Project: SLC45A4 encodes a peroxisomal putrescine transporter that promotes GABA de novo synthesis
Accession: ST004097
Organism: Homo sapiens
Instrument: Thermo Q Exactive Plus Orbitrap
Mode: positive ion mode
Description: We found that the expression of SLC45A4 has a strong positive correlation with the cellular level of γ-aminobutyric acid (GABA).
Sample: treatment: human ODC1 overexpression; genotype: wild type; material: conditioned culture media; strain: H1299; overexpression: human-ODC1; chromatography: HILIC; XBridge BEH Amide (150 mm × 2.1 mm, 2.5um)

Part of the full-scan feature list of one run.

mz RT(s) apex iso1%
614.940 416 2.2e5 22
214.988 416 2.0e5 -
240.028 416 1.9e5 -
550.912 416 1.8e5 22
567.941 416 1.1e5 -
115.062 416 1.0e5 -
595.934 416 9.7e4 -
612.945 416 6.8e4 -
589.942 416 6.2e4 -
586.964 416 5.6e4 -
126.066 416 5.5e4 -
203.092 416 4.7e4 -
597.913 416 1.5e5 -
611.944 416 9.2e4 -
570.917 416 5.0e4 -
139.050 416 2.1e5 -
199.039 416 1.0e5 -
218.034 416 6.8e4 -
165.076 416 5.5e4 -
317.209 416 5.4e4 -
139.018 416 4.7e4 -
278.132 416 4.4e4 -
399.178 417 7.2e4 -
256.024 417 4.9e4 -
139.087 417 4.7e4 -
121.040 417 5.8e4 -
168.077 417 4.8e4 -
301.213 417 4.5e4 -
478.860 417 4.3e4 -
182.103 417 1.0e5 -
187.058 418 2.6e5 -
262.113 418 6.1e4 -
141.102 418 4.5e4 -
74.061 418 1.1e5 -
141.066 418 6.3e4 -
88.040 418 4.3e4 -
153.103 418 4.7e4 -
245.113 419 6.0e4 -
89.054 419 4.9e4 -
227.992 419 1.8e5 -
250.995 419 5.8e4 -
210.019 419 5.2e4 -
575.913 419 4.9e4 -
165.113 420 7.0e4 -
113.035 420 4.7e4 -
198.149 420 4.7e4 -
315.123 420 1.2e5 -
229.987 420 8.0e4 -
160.097 421 6.1e4 -
284.186 421 6.1e4 -
168.063 421 5.5e4 -
125.071 422 1.8e5 -
178.023 422 6.2e4 -
170.137 422 6.4e4 -
338.108 422 8.8e4 -
84.056 422 6.8e4 -
121.069 422 6.6e4 -
393.298 423 9.6e4 -
385.210 423 5.7e4 -
163.907 423 4.7e4 -
130.061 424 1.2e5 -
158.067 424 4.8e4 -
186.953 424 5.1e4 -
610.932 425 5.0e4 -
230.917 426 5.4e4 -
200.968 426 6.3e4 -
208.935 428 9.4e4 -
117.030 428 4.8e4 -
194.998 429 7.2e4 -
347.094 429 1.9e5 -
369.076 429 7.6e4 -
76.040 429 6.9e4 -
247.034 431 8.2e4 -
234.170 431 1.2e5 -
207.018 431 8.7e4 -
178.986 431 8.7e4 -
287.100 431 4.9e4 -
214.984 431 9.4e4 -
610.932 431 5.2e4 -
574.912 431 4.9e4 -
284.814 432 4.5e4 -
284.134 432 4.5e4 -
180.049 433 4.9e4 -
254.005 435 1.6e5 -
591.938 436 9.4e4 -
574.912 436 5.9e4 -
365.106 438 2.3e5 -
269.016 438 1.3e5 -
360.150 438 1.0e5 -
264.061 438 7.9e4 -
226.034 438 5.7e4 -
82.053 438 4.5e4 -
242.079 439 2.1e5 -
249.050 439 1.4e5 -
232.023 439 6.2e4 -
233.005 441 4.9e4 -
163.983 441 4.7e4 -
259.105 442 4.8e4 -
296.101 443 5.7e4 -
574.912 444 1.1e5 -
611.944 444 8.3e4 -
610.932 444 5.2e4 -
550.912 444 5.1e4 -
570.918 444 4.9e4 -
402.117 444 4.5e4 -
591.938 445 1.4e5 -
380.255 446 6.4e4 -
274.274 446 8.4e4 -
330.958 447 7.8e4 -
213.023 447 4.8e4 -
564.359 447 4.5e4 -
350.327 448 4.7e4 -
288.290 448 2.0e5 -
628.383 448 5.4e4 -
350.045 448 4.5e4 -
213.153 448 4.4e4 -
188.035 449 1.1e5 -
192.044 449 7.1e4 -
273.043 449 5.1e4 -
180.049 449 4.9e4 -
373.137 449 4.3e4 -
263.017 449 1.1e5 -
606.871 449 4.6e4 -
252.171 449 7.0e4 -
402.211 449 5.0e4 -
289.293 449 4.7e4 -
247.227 449 4.5e4 -
296.170 449 4.5e4 -
203.223 450 8.9e4 -
253.045 450 7.7e4 -
244.023 450 6.7e4 -
312.166 450 5.5e4 -
182.139 450 5.2e4 -
278.132 450 4.7e4 -
362.226 450 2.3e5 -
459.017 450 1.3e5 -
129.066 450 7.1e4 -
610.932 450 6.5e4 -
252.189 450 5.9e4 -
393.265 450 5.5e4 -
192.138 450 5.3e4 -
309.218 450 5.1e4 -
386.239 450 5.0e4 -
235.154 450 4.9e4 -
117.030 450 4.6e4 -
245.045 450 4.5e4 -
270.279 450 4.4e4 -
226.050 450 4.4e4 -
437.035 450 2.0e5 22
359.092 450 1.8e5 -
373.043 450 5.7e4 -
159.113 450 5.2e4 -
400.254 450 5.1e4 -
181.134 450 4.9e4 -
505.161 450 4.6e4 -
514.978 450 4.6e4 -
188.092 450 4.6e4 -
539.172 450 4.6e4 -
205.130 451 2.3e5 -
401.207 451 1.8e5 -
131.047 451 1.1e5 -
268.984 451 7.3e4 -
375.061 451 5.0e4 -
306.940 451 4.6e4 -
267.027 451 4.5e4 -
337.109 451 2.2e5 -
379.032 451 9.1e4 -
331.092 451 6.7e4 -
209.173 451 5.4e4 -
200.201 451 5.1e4 -
227.139 451 4.6e4 -
355.233 451 4.4e4 -
354.113 451 1.3e5 -
293.146 451 9.1e4 -
252.095 451 9.1e4 -
393.103 451 5.8e4 -
558.942 451 5.6e4 -
140.057 451 5.5e4 -
207.014 452 7.4e4 -
507.292 452 4.5e4 -
157.050 452 6.3e4 -
146.118 452 8.8e4 -
415.053 452 5.3e4 -
459.304 452 4.9e4 -
205.143 452 4.3e4 -
147.021 453 2.2e5 -
172.080 453 1.0e5 -
116.082 453 5.4e4 -
564.359 453 5.2e4 -
225.196 453 4.4e4 -
152.032 453 2.2e5 -
363.228 453 4.8e4 -
85.048 453 2.7e5 -
147.019 453 2.5e5 -
371.047 453 1.5e5 -
315.128 453 1.3e5 -
399.178 453 7.2e4 -
246.976 453 6.2e4 -
227.089 453 5.3e4 -
342.239 453 4.8e4 -
